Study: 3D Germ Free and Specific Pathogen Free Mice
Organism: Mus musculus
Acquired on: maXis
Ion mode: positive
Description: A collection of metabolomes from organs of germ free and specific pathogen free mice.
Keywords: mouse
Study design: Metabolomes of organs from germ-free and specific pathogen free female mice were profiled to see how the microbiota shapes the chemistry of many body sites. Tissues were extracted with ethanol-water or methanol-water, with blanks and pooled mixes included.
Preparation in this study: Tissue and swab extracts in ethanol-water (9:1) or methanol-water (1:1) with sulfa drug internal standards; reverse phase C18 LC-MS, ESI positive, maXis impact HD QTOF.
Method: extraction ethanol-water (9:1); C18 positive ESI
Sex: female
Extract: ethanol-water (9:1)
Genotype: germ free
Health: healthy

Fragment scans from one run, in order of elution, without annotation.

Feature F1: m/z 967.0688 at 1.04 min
1. 547.7465 / 9
2. 642.2417 / 12
3. 643.6832 / 6
4. 646.7835 / 9
5. 664.2345 / 12
6. 672.5857 / 9
7. 683.7982 / 7
8. 706.6282 / 8
9. 710.8459 / 6
10. 714.6669 / 11
11. 716.6025 / 8
12. 752.8182 / 8
13. 772.5089 / 6
14. 785.5582 / 6
15. 799.6214 / 8
16. 875.6108 / 5
17. 915.9633 / 10
18. 922.0058 / 100
19. 922.1582 / 10
20. 923.0143 / 26
21. 923.0820 / 7
22. 923.2753 / 8
23. 924.0107 / 10
24. 924.1210 / 6

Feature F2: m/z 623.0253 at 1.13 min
1. 141.1142 / 49
2. 224.0473 / 33
3. 232.8529 / 34
4. 274.8336 / 31
5. 285.0066 / 46
6. 288.9295 / 26
7. 289.9440 / 24
8. 298.8008 / 33
9. 299.9014 / 34
10. 331.9509 / 32
11. 332.9330 / 37
12. 333.9421 / 34
13. 354.9384 / 21
14. 393.9674 / 28
15. 396.8331 / 20
16. 397.9704 / 33
17. 413.9701 / 42
18. 415.9786 / 19
19. 453.7578 / 36
20. 455.9750 / 41
21. 457.9679 / 19
22. 457.9977 / 30
23. 465.2024 / 19
24. 476.0000 / 21
25. 479.0102 / 34
26. 494.4244 / 19
27. 498.8365 / 29
28. 515.8590 / 21
29. 540.0068 / 100
30. 540.0880 / 41
31. 544.0430 / 25
32. 544.8149 / 21
33. 558.0250 / 37
34. 559.0205 / 19
35. 579.1400 / 23
36. 583.2900 / 19

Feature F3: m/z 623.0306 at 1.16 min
1. 142.1716 / 64
2. 152.0600 / 84
3. 222.9271 / 64
4. 243.0229 / 58
5. 287.9438 / 100
6. 294.9240 / 66
7. 306.7770 / 44
8. 320.9648 / 62
9. 329.8610 / 56
10. 331.9438 / 63
11. 342.0183 / 73
12. 372.0254 / 45
13. 380.8455 / 60
14. 392.8084 / 62
15. 395.9527 / 88
16. 406.0852 / 88
17. 412.9962 / 53
18. 413.9865 / 60
19. 446.7940 / 47
20. 455.9879 / 44
21. 460.7672 / 79
22. 464.8983 / 79
23. 466.9621 / 49
24. 474.7866 / 52
25. 477.9885 / 71
26. 479.9810 / 44
27. 481.0181 / 56
28. 494.7871 / 49
29. 496.8320 / 71
30. 528.7472 / 58
31. 541.5259 / 41
32. 542.7709 / 55
33. 557.9954 / 58
34. 558.0246 / 67
35. 587.5034 / 53
36. 623.0297 / 73

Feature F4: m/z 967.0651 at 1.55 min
1. 157.0889 / 10
2. 225.1078 / 11
3. 291.0621 / 9
4. 421.3229 / 9
5. 669.6763 / 10
6. 713.7055 / 7
7. 766.8014 / 10
8. 766.8455 / 8
9. 777.5727 / 12
10. 789.9938 / 8
11. 794.8397 / 9
12. 856.2612 / 16
13. 872.0442 / 7
14. 915.0613 / 6
15. 921.3074 / 8
16. 921.5187 / 8
17. 921.7902 / 12
18. 922.0154 / 100
19. 922.1523 / 10
20. 922.9131 / 6
21. 923.0175 / 14
22. 923.1365 / 12
23. 923.9883 / 10
24. 924.0306 / 8
25. 924.9977 / 5
26. 927.6839 / 14

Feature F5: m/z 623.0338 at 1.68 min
1. 141.0126 / 50
2. 142.9547 / 77
3. 274.9291 / 49
4. 283.0132 / 51
5. 293.8698 / 29
6. 302.9485 / 30
7. 309.9322 / 50
8. 329.9509 / 70
9. 348.8564 / 70
10. 366.1212 / 40
11. 380.6978 / 44
12. 383.0401 / 60
13. 393.9751 / 45
14. 394.9779 / 74
15. 405.7845 / 34
16. 416.9682 / 34
17. 418.8496 / 42
18. 437.9803 / 36
19. 455.9790 / 29
20. 456.0130 / 67
21. 468.9956 / 66
22. 477.9751 / 48
23. 478.0098 / 31
24. 478.9838 / 51
25. 492.2431 / 83
26. 501.1520 / 47
27. 540.0110 / 83
28. 541.0120 / 47
29. 558.0102 / 48
30. 562.2066 / 47
31. 565.2744 / 52
32. 568.7676 / 28
33. 585.7648 / 35
34. 606.7326 / 44
35. 623.0280 / 100

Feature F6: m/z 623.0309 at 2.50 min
1. 115.0422 / 37
2. 199.0946 / 26
3. 219.0207 / 34
4. 285.0501 / 26
5. 309.9602 / 42
6. 318.8420 / 19
7. 323.8664 / 28
8. 327.1622 / 41
9. 349.9898 / 24
10. 373.8869 / 30
11. 376.9875 / 27
12. 382.8573 / 22
13. 394.8831 / 26
14. 412.7858 / 27
15. 439.8628 / 32
16. 447.7311 / 34
17. 455.9961 / 32
18. 461.9282 / 21
19. 472.8608 / 32
20. 477.9818 / 48
21. 486.7546 / 35
22. 493.8542 / 46
23. 502.0024 / 30
24. 502.8624 / 27
25. 512.8879 / 22
26. 531.8870 / 31
27. 539.6906 / 34
28. 540.0012 / 27
29. 540.0463 / 34
30. 541.0029 / 29
31. 541.0676 / 26
32. 542.3770 / 28
33. 558.0103 / 30
34. 603.0416 / 24
35. 606.9531 / 44
36. 623.0266 / 100

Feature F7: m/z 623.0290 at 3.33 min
1. 101.0855 / 34
2. 120.0894 / 40
3. 130.0529 / 46
4. 130.1028 / 46
5. 164.0705 / 47
6. 184.1722 / 38
7. 185.1662 / 57
8. 201.1206 / 34
9. 215.1137 / 40
10. 261.0001 / 32
11. 298.1445 / 59
12. 329.9507 / 38
13. 336.8249 / 32
14. 349.0419 / 33
15. 349.9654 / 38
16. 358.8396 / 49
17. 372.8879 / 50
18. 395.9896 / 37
19. 399.3272 / 67
20. 402.7546 / 36
21. 413.9737 / 33
22. 415.9538 / 39
23. 420.8248 / 37
24. 425.2895 / 33
25. 438.9790 / 47
26. 440.8635 / 34
27. 451.1104 / 41
28. 467.9326 / 39
29. 478.0052 / 40
30. 493.7787 / 36
31. 496.7559 / 43
32. 526.7690 / 33
33. 532.8222 / 34
34. 540.0162 / 35
35. 571.1258 / 48
36. 623.0281 / 100

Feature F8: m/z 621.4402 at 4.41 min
1. 89.0675 / 59
2. 129.1082 / 100
3. 133.0991 / 59
4. 171.1263 / 58
5. 172.0090 / 67
6. 172.1028 / 99
7. 174.1297 / 84
8. 223.0961 / 67
9. 238.1605 / 58
10. 244.1395 / 86
11. 283.1370 / 77
12. 293.1309 / 91
13. 324.1382 / 56
14. 351.8553 / 62
15. 360.8195 / 63
16. 361.2047 / 72
17. 379.4576 / 66
18. 391.9458 / 67
19. 427.0214 / 66
20. 459.7476 / 73
21. 460.8180 / 84
22. 494.0353 / 54
23. 494.3667 / 67
24. 494.9016 / 58
25. 505.7996 / 61
26. 506.2244 / 59
27. 508.9832 / 62
28. 521.2725 / 56
29. 529.0804 / 63
30. 531.1033 / 75
31. 534.1862 / 70
32. 552.2075 / 56
33. 553.2272 / 66
34. 555.2526 / 75
35. 585.2495 / 61
36. 587.0067 / 54

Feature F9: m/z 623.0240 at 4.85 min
1. 97.9882 / 81
2. 129.1074 / 91
3. 135.0067 / 76
4. 186.0792 / 68
5. 197.1057 / 57
6. 221.1411 / 91
7. 235.1305 / 62
8. 271.1292 / 73
9. 288.9229 / 86
10. 292.1281 / 58
11. 293.0632 / 65
12. 327.1733 / 58
13. 336.9496 / 58
14. 337.1247 / 61
15. 339.2083 / 75
16. 348.0294 / 66
17. 371.4123 / 76
18. 385.9795 / 67
19. 393.9203 / 54
20. 393.9692 / 73
21. 396.9482 / 62
22. 399.9837 / 56
23. 411.2006 / 68
24. 412.8186 / 61
25. 416.9768 / 70
26. 423.0223 / 56
27. 443.9792 / 59
28. 477.9843 / 82
29. 489.1394 / 56
30. 492.9319 / 56
31. 526.2090 / 57
32. 540.9988 / 56
33. 587.1760 / 72
34. 607.3358 / 68
35. 621.4073 / 56
36. 623.0283 / 100

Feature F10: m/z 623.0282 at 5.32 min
1. 105.0569 / 71
2. 129.1051 / 73
3. 169.0112 / 55
4. 192.8893 / 63
5. 203.0975 / 53
6. 233.0562 / 55
7. 235.0725 / 73
8. 240.1034 / 49
9. 266.9590 / 47
10. 279.1643 / 53
11. 283.2108 / 64
12. 289.0074 / 100
13. 291.1441 / 55
14. 293.1822 / 51
15. 301.1386 / 53
16. 301.2145 / 65
17. 331.9655 / 52
18. 338.1693 / 78
19. 356.8890 / 55
20. 358.8779 / 68
21. 368.9416 / 51
22. 378.1233 / 48
23. 387.1010 / 63
24. 387.1480 / 57
25. 418.1547 / 62
26. 461.0276 / 55
27. 477.9886 / 57
28. 478.9756 / 64
29. 479.2018 / 48
30. 487.0269 / 58
31. 489.2800 / 49
32. 502.8583 / 59
33. 522.9809 / 52
34. 540.0021 / 86
35. 542.9794 / 47
36. 623.0334 / 84

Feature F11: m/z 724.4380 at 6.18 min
1. 201.1528 / 7
2. 235.0782 / 8
3. 235.1300 / 7
4. 275.9978 / 7
5. 286.9626 / 7
6. 287.1479 / 10
7. 291.1160 / 5
8. 293.2055 / 12
9. 298.8142 / 6
10. 307.1666 / 5
11. 307.2433 / 8
12. 309.2045 / 6
13. 328.0074 / 6
14. 366.9848 / 6
15. 372.2510 / 5
16. 381.1630 / 8
17. 408.4513 / 7
18. 410.9943 / 7
19. 414.9732 / 7
20. 416.2011 / 6
21. 435.4377 / 7
22. 437.1220 / 6
23. 437.1926 / 100
24. 438.1960 / 39
25. 439.2021 / 22
26. 442.8064 / 6
27. 448.7871 / 7
28. 453.1760 / 6
29. 455.1598 / 7
30. 468.1218 / 8
31. 468.8016 / 6
32. 480.8604 / 7
33. 505.0797 / 7
34. 561.9187 / 6
35. 687.1855 / 7
36. 698.6500 / 6

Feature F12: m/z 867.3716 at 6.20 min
1. 437.1873 / 9
2. 450.2162 / 2
3. 453.1672 / 100
4. 454.1702 / 29
5. 455.1679 / 17
6. 455.2294 / 2
7. 678.6927 / 2

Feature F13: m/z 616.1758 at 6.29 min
1. 142.9501 / 5
2. 144.0669 / 6
3. 164.9223 / 7
4. 221.1322 / 6
5. 224.8872 / 5
6. 243.2057 / 7
7. 282.9600 / 7
8. 295.1527 / 5
9. 309.2539 / 5
10. 322.9979 / 5
11. 333.1871 / 5
12. 341.1880 / 5
13. 345.1945 / 5
14. 346.1887 / 6
15. 360.2159 / 5
16. 363.2427 / 5
17. 374.9950 / 6
18. 406.9950 / 5
19. 409.7989 / 5
20. 457.2310 / 6
21. 482.1740 / 7
22. 498.1444 / 5
23. 513.4286 / 5
24. 515.2273 / 5
25. 540.1436 / 5
26. 541.1928 / 5
27. 552.8387 / 6
28. 555.1663 / 5
29. 557.1661 / 27
30. 557.9872 / 5
31. 558.1623 / 11
32. 558.7764 / 6
33. 571.4545 / 5
34. 612.9674 / 6
35. 614.1747 / 7
36. 616.1759 / 100

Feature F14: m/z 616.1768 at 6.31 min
1. 104.1258 / 3
2. 221.1469 / 3
3. 222.8795 / 3
4. 227.1943 / 3
5. 241.1085 / 2
6. 244.8732 / 3
7. 250.1488 / 3
8. 257.8499 / 3
9. 280.9905 / 3
10. 290.2081 / 3
11. 307.1774 / 3
12. 334.8800 / 3
13. 336.9311 / 3
14. 361.2049 / 3
15. 373.1994 / 4
16. 375.8730 / 3
17. 421.1964 / 3
18. 438.8712 / 3
19. 460.0675 / 3
20. 498.1490 / 3
21. 501.0989 / 3
22. 519.5905 / 4
23. 543.1550 / 2
24. 555.1691 / 7
25. 557.1624 / 30
26. 558.0105 / 3
27. 558.1660 / 18
28. 558.3503 / 3
29. 558.5193 / 4
30. 559.1710 / 4
31. 596.2029 / 3
32. 608.6832 / 3
33. 614.1836 / 9
34. 614.2694 / 3
35. 614.5431 / 3
36. 616.1757 / 100

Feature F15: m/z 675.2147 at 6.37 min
1. 176.9662 / 11
2. 183.0761 / 11
3. 184.0753 / 10
4. 233.0804 / 10
5. 234.9292 / 9
6. 284.8858 / 10
7. 337.1026 / 17
8. 356.1978 / 10
9. 362.7404 / 10
10. 373.9140 / 12
11. 379.2372 / 11
12. 390.9549 / 10
13. 407.2075 / 12
14. 413.2546 / 11
15. 419.0615 / 11
16. 437.1989 / 13
17. 457.2324 / 12
18. 460.0932 / 12
19. 512.1006 / 10
20. 517.0743 / 11
21. 519.1284 / 9
22. 521.1543 / 10
23. 549.1013 / 9
24. 557.1651 / 17
25. 579.1480 / 11
26. 590.8083 / 10
27. 592.1958 / 10
28. 594.1757 / 12
29. 614.1791 / 16
30. 616.1739 / 100
31. 616.5948 / 10
32. 617.1890 / 48
33. 618.1810 / 28
34. 635.1835 / 10
35. 638.1641 / 9
36. 656.1821 / 10

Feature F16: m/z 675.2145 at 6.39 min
1. 89.0636 / 5
2. 178.1261 / 5
3. 217.1066 / 6
4. 281.1420 / 6
5. 308.9283 / 6
6. 313.1527 / 6
7. 325.9621 / 5
8. 349.2052 / 5
9. 352.7990 / 6
10. 380.2786 / 5
11. 393.0323 / 8
12. 400.8022 / 6
13. 400.9255 / 5
14. 430.2145 / 5
15. 437.1835 / 6
16. 441.0679 / 10
17. 480.0237 / 5
18. 480.0803 / 5
19. 504.1419 / 5
20. 504.7938 / 6
21. 514.2838 / 7
22. 521.1415 / 7
23. 557.1567 / 12
24. 594.1625 / 9
25. 595.1557 / 6
26. 612.9269 / 6
27. 614.1801 / 5
28. 615.0942 / 6
29. 615.1860 / 8
30. 616.1759 / 100
31. 617.1783 / 31
32. 618.1730 / 17
33. 634.1951 / 5
34. 635.1845 / 6
35. 638.1417 / 5
36. 658.1790 / 10

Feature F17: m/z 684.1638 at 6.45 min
1. 142.9500 / 12
2. 199.1255 / 14
3. 251.1463 / 18
4. 251.2030 / 14
5. 255.0835 / 13
6. 291.1908 / 13
7. 351.2106 / 12
8. 415.2652 / 15
9. 483.0078 / 15
10. 498.1533 / 24
11. 499.1960 / 13
12. 500.1780 / 13
13. 501.2990 / 14
14. 519.1689 / 12
15. 519.7080 / 13
16. 521.1404 / 66
17. 522.1334 / 42
18. 523.1362 / 20
19. 535.0963 / 13
20. 550.1733 / 24
21. 553.5911 / 13
22. 559.1284 / 14
23. 579.1389 / 21
24. 594.1667 / 96
25. 595.1697 / 15
26. 599.6343 / 14
27. 612.1689 / 25
28. 616.1720 / 22
29. 637.9617 / 18
30. 638.1594 / 15
31. 654.1395 / 14
32. 656.1656 / 100
33. 656.8571 / 12
34. 657.1721 / 57
35. 658.1841 / 27
36. 672.1370 / 20

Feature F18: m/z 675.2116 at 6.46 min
1. 184.0779 / 3
2. 213.1186 / 3
3. 226.9276 / 4
4. 279.2305 / 3
5. 307.2748 / 3
6. 340.0175 / 4
7. 351.2628 / 3
8. 371.2089 / 3
9. 385.1360 / 4
10. 440.0837 / 3
11. 455.3129 / 3
12. 461.1040 / 4
13. 521.1414 / 8
14. 523.1441 / 4
15. 550.1029 / 3
16. 554.1337 / 3
17. 555.1730 / 3
18. 557.1620 / 9
19. 558.1664 / 3
20. 594.1627 / 11
21. 595.1741 / 4
22. 603.1588 / 3
23. 611.0098 / 3
24. 612.1772 / 5
25. 614.1848 / 11
26. 614.2284 / 4
27. 616.0665 / 4
28. 616.1772 / 100
29. 616.7039 / 3
30. 617.1793 / 63
31. 618.1824 / 18
32. 634.1936 / 5
33. 635.1965 / 4
34. 638.1525 / 5
35. 656.1661 / 8
36. 657.1759 / 5

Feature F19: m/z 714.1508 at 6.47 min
1. 86.1080 / 16
2. 119.0939 / 12
3. 133.0854 / 23
4. 135.0809 / 11
5. 140.1476 / 10
6. 155.0105 / 13
7. 237.0819 / 11
8. 259.1570 / 10
9. 282.2747 / 11
10. 283.2875 / 16
11. 293.8971 / 11
12. 298.1310 / 10
13. 326.1850 / 12
14. 336.2672 / 11
15. 340.9565 / 12
16. 343.2323 / 11
17. 353.0757 / 11
18. 367.3013 / 13
19. 391.1159 / 10
20. 407.2473 / 12
21. 426.1921 / 14
22. 426.9311 / 12
23. 444.7372 / 11
24. 471.1031 / 12
25. 481.4974 / 14
26. 485.9786 / 12
27. 541.0306 / 11
28. 546.2653 / 14
29. 614.1712 / 15
30. 616.1790 / 100
31. 617.1761 / 35
32. 617.2355 / 10
33. 617.8242 / 15
34. 618.1976 / 18
35. 630.0784 / 10
36. 634.1716 / 11

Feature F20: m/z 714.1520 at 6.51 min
1. 104.1117 / 12
2. 129.0532 / 8
3. 184.0781 / 8
4. 209.1187 / 8
5. 221.0849 / 8
6. 291.0419 / 10
7. 312.1271 / 7
8. 319.1903 / 10
9. 319.7054 / 7
10. 334.2257 / 8
11. 345.1909 / 10
12. 359.1792 / 10
13. 371.0944 / 8
14. 376.0312 / 8
15. 376.1662 / 11
16. 379.1716 / 8
17. 434.2489 / 10
18. 437.1991 / 8
19. 448.8258 / 8
20. 448.9480 / 9
21. 494.7651 / 7
22. 496.1500 / 12
23. 503.1794 / 10
24. 518.9158 / 8
25. 525.2062 / 7
26. 542.3245 / 13
27. 568.3748 / 8
28. 616.1774 / 100
29. 617.1776 / 46
30. 618.1836 / 21
31. 618.2390 / 19
32. 619.1793 / 8
33. 634.1719 / 9
34. 634.2574 / 8
35. 672.1343 / 8
36. 685.1144 / 9

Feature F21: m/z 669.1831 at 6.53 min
1. 97.0715 / 11
2. 142.9488 / 8
3. 146.9850 / 8
4. 220.9519 / 10
5. 270.8607 / 10
6. 290.2623 / 8
7. 297.1847 / 8
8. 321.1776 / 9
9. 326.1672 / 10
10. 328.7968 / 13
11. 349.1166 / 8
12. 349.2429 / 10
13. 361.2087 / 8
14. 361.2427 / 8
15. 377.2694 / 11
16. 381.2490 / 8
17. 383.0909 / 15
18. 416.9563 / 8
19. 440.4260 / 10
20. 444.9261 / 9
21. 471.1681 / 8
22. 503.2461 / 8
23. 570.2401 / 16
24. 572.0533 / 11
25. 614.1818 / 17
26. 616.1161 / 11
27. 616.1775 / 100
28. 616.5850 / 9
29. 617.1762 / 72
30. 618.1918 / 9
31. 620.6292 / 9
32. 634.1770 / 9
33. 636.1759 / 9
34. 653.0777 / 9
35. 656.1852 / 10
36. 666.4754 / 8

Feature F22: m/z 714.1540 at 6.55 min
1. 86.1079 / 12
2. 113.8408 / 14
3. 116.9367 / 10
4. 145.9985 / 10
5. 147.0934 / 11
6. 220.7655 / 14
7. 265.1786 / 12
8. 291.2144 / 10
9. 299.2268 / 10
10. 311.9686 / 12
11. 316.9352 / 11
12. 361.2839 / 10
13. 369.1779 / 14
14. 415.2164 / 13
15. 428.2627 / 12
16. 437.1987 / 13
17. 449.2590 / 11
18. 482.6537 / 12
19. 485.8908 / 11
20. 507.2400 / 11
21. 540.9795 / 12
22. 546.2474 / 10
23. 557.1558 / 16
24. 587.3148 / 12
25. 613.4146 / 10
26. 614.1794 / 13
27. 615.0798 / 10
28. 615.1846 / 19
29. 616.1758 / 100
30. 616.8312 / 11
31. 617.1785 / 45
32. 617.2805 / 12
33. 618.1828 / 11
34. 652.6860 / 10
35. 674.2307 / 11
36. 706.1239 / 10

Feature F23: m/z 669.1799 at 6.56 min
1. 140.0584 / 11
2. 141.0762 / 11
3. 191.1510 / 11
4. 267.1244 / 9
5. 277.1781 / 13
6. 279.2038 / 12
7. 289.2165 / 16
8. 291.2111 / 14
9. 333.1033 / 14
10. 335.2181 / 10
11. 345.2421 / 9
12. 353.8342 / 15
13. 372.1246 / 9
14. 380.7480 / 13
15. 386.3227 / 12
16. 402.7069 / 10
17. 412.1679 / 9
18. 434.8408 / 12
19. 497.2081 / 11
20. 505.0174 / 11
21. 505.2283 / 11
22. 510.1458 / 9
23. 522.2213 / 10
24. 555.1681 / 9
25. 557.1618 / 17
26. 558.1509 / 12
27. 571.2485 / 9
28. 592.6887 / 10
29. 595.1594 / 10
30. 607.0507 / 11
31. 611.3781 / 9
32. 614.1724 / 14
33. 615.1933 / 19
34. 616.1813 / 100
35. 617.1759 / 55
36. 637.2637 / 13

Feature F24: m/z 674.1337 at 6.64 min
1. 129.1028 / 5
2. 131.0547 / 4
3. 133.0901 / 5
4. 212.1333 / 6
5. 276.0280 / 4
6. 293.1720 / 4
7. 305.2054 / 4
8. 322.9765 / 4
9. 363.2594 / 4
10. 365.1561 / 4
11. 385.2261 / 5
12. 493.2585 / 4
13. 493.3821 / 4
14. 499.9429 / 4
15. 521.1376 / 12
16. 535.1683 / 4
17. 557.1605 / 13
18. 581.3620 / 4
19. 594.1718 / 4
20. 595.1579 / 8
21. 614.1813 / 8
22. 616.0345 / 4
23. 616.1771 / 100
24. 616.3392 / 5
25. 616.8912 / 4
26. 617.1795 / 48
27. 617.5480 / 4
28. 618.1769 / 8
29. 619.1832 / 6
30. 619.2939 / 4
31. 633.1164 / 4
32. 634.1755 / 6
33. 654.1655 / 6
34. 654.2112 / 4
35. 656.1711 / 14
36. 657.1720 / 9

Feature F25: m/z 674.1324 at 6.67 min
1. 104.1075 / 5
2. 191.1126 / 5
3. 239.0202 / 5
4. 297.1263 / 6
5. 321.3065 / 5
6. 461.7829 / 6
7. 495.1228 / 5
8. 499.1490 / 5
9. 502.7197 / 5
10. 519.1293 / 5
11. 521.1434 / 10
12. 523.0259 / 6
13. 539.1437 / 8
14. 552.1562 / 5
15. 553.3432 / 4
16. 557.1587 / 8
17. 558.1768 / 5
18. 559.5562 / 5
19. 579.1608 / 5
20. 594.1632 / 11
21. 599.1817 / 5
22. 614.1800 / 11
23. 615.5682 / 5
24. 615.7606 / 5
25. 616.1746 / 100
26. 616.3901 / 5
27. 617.1824 / 49
28. 618.1783 / 9
29. 618.2640 / 5
30. 620.7031 / 5
31. 634.2067 / 6
32. 635.1895 / 9
33. 638.1672 / 6
34. 655.3754 / 6
35. 656.1655 / 21
36. 657.1658 / 12

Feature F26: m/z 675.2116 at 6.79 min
1. 109.1066 / 14
2. 142.9462 / 13
3. 197.0860 / 15
4. 225.1198 / 20
5. 310.2370 / 11
6. 323.1050 / 14
7. 327.2056 / 12
8. 340.8833 / 13
9. 347.1843 / 11
10. 371.1747 / 13
11. 401.2408 / 12
12. 407.2757 / 12
13. 423.1282 / 12
14. 449.0152 / 15
15. 488.2603 / 13
16. 489.7505 / 14
17. 496.3403 / 16
18. 521.1339 / 13
19. 532.2679 / 11
20. 539.2015 / 11
21. 541.2159 / 16
22. 541.4703 / 14
23. 557.1526 / 22
24. 559.1946 / 11
25. 581.3092 / 11
26. 594.1772 / 18
27. 614.1976 / 29
28. 615.1859 / 13
29. 616.1761 / 100
30. 616.3136 / 12
31. 617.1780 / 59
32. 617.3158 / 12
33. 619.1830 / 14
34. 636.7577 / 13
35. 656.1651 / 48
36. 672.4880 / 11

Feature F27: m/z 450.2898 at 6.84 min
1. 107.0547 / 15
2. 122.0294 / 11
3. 141.9963 / 14
4. 142.9477 / 11
5. 164.9223 / 23
6. 210.8555 / 9
7. 220.0575 / 10
8. 227.0146 / 11
9. 235.0663 / 12
10. 241.7787 / 18
11. 243.9906 / 13
12. 249.1815 / 9
13. 250.7780 / 13
14. 251.0898 / 9
15. 251.1339 / 16
16. 259.0228 / 15
17. 265.1142 / 12
18. 269.0449 / 10
19. 284.1649 / 9
20. 297.2224 / 15
21. 312.8754 / 10
22. 331.2234 / 15
23. 333.9640 / 10
24. 338.2569 / 16
25. 353.1768 / 13
26. 365.1750 / 10
27. 386.7021 / 9
28. 389.1922 / 9
29. 405.1565 / 12
30. 406.2289 / 23
31. 407.2253 / 11
32. 408.2230 / 9
33. 420.2465 / 12
34. 420.2954 / 14
35. 448.3583 / 10
36. 450.2887 / 100

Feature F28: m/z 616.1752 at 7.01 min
1. 87.0511 / 3
2. 89.0636 / 2
3. 107.0524 / 2
4. 118.0872 / 3
5. 133.0898 / 2
6. 136.0852 / 2
7. 140.0698 / 2
8. 196.0684 / 2
9. 279.1970 / 2
10. 282.1475 / 2
11. 287.2253 / 2
12. 315.1962 / 2
13. 319.2331 / 3
14. 321.1976 / 2
15. 322.2761 / 4
16. 327.0755 / 2
17. 338.8818 / 2
18. 339.2185 / 2
19. 341.1029 / 2
20. 363.2586 / 2
21. 385.2097 / 2
22. 451.1862 / 2
23. 467.8809 / 2
24. 498.1355 / 3
25. 507.3919 / 3
26. 545.7981 / 2
27. 555.0366 / 2
28. 555.1642 / 6
29. 556.1831 / 2
30. 557.1632 / 41
31. 557.2467 / 3
32. 558.1620 / 16
33. 560.4117 / 3
34. 614.1792 / 11
35. 614.5421 / 2
36. 616.1751 / 100

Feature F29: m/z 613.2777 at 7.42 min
1. 124.0801 / 8
2. 125.1029 / 8
3. 164.9325 / 8
4. 165.0934 / 12
5. 205.0824 / 10
6. 209.1129 / 8
7. 232.9167 / 10
8. 247.7528 / 10
9. 291.2269 / 8
10. 295.1870 / 9
11. 299.1928 / 10
12. 301.1408 / 62
13. 302.1373 / 25
14. 309.2750 / 8
15. 313.1639 / 8
16. 319.2187 / 11
17. 319.2506 / 9
18. 329.2112 / 10
19. 333.2343 / 20
20. 334.2383 / 9
21. 335.1257 / 100
22. 335.1936 / 19
23. 335.2535 / 25
24. 336.1306 / 39
25. 336.2179 / 10
26. 337.1023 / 27
27. 337.1539 / 11
28. 338.2708 / 8
29. 377.2542 / 8
30. 402.9828 / 10
31. 438.0474 / 11
32. 504.3840 / 10
33. 555.1611 / 10
34. 557.1604 / 44
35. 558.1642 / 9
36. 610.3406 / 8

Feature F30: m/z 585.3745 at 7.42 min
1. 101.8545 / 14
2. 119.0528 / 13
3. 159.0608 / 12
4. 172.1187 / 13
5. 181.0994 / 13
6. 192.1034 / 14
7. 231.9802 / 12
8. 249.1063 / 11
9. 252.8884 / 12
10. 271.8989 / 12
11. 277.2711 / 14
12. 287.1064 / 14
13. 295.1426 / 13
14. 301.1408 / 100
15. 301.2180 / 12
16. 302.1447 / 29
17. 303.1502 / 26
18. 305.1360 / 13
19. 307.1931 / 22
20. 307.2242 / 71
21. 308.2760 / 14
22. 309.2330 / 19
23. 311.1277 / 12
24. 314.9252 / 14
25. 317.2101 / 13
26. 329.2188 / 12
27. 331.1801 / 12
28. 333.2307 / 13
29. 334.9056 / 12
30. 335.1785 / 12
31. 340.8798 / 12
32. 360.2047 / 14
33. 385.4173 / 12
34. 445.2031 / 13
35. 467.0266 / 13
36. 526.2728 / 22
